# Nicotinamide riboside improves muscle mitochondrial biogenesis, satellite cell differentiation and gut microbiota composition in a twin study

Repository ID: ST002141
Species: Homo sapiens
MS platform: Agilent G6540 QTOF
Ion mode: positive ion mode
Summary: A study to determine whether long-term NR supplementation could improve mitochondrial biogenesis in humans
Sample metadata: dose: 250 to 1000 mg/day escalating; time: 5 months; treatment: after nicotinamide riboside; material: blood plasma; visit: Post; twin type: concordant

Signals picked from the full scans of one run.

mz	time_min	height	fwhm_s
378.331	12.34	8.0e2	4
125.070	12.34	4.8e2	7
322.285	12.35	1.2e3	48
316.318	12.35	8.6e2	6
437.372	12.35	3.8e2	12
138.101	12.36	6.3e2	11
126.109	12.36	5.1e2	4
422.350	12.37	5.2e2	6
240.197	12.37	5.0e2	9
572.461	12.37	4.0e2	4
269.171	12.37	3.9e2	4
437.366	12.37	3.8e2	7
183.111	12.38	4.7e2	9
364.308	12.39	7.2e2	5
128.107	12.39	5.1e2	12
279.160	12.41	5.5e2	16
107.070	12.41	4.3e2	9
313.328	12.41	4.0e2	4
165.110	12.41	4.0e2	6
162.128	12.42	1.3e3	4
283.175	12.42	7.3e2	4
337.140	12.44	5.0e2	8
202.180	12.45	8.3e2	2
256.175	12.45	5.3e2	5
396.353	12.45	3.8e2	4
172.096	12.45	3.7e2	4
410.350	12.45	3.7e2	5
149.071	12.46	3.8e2	6
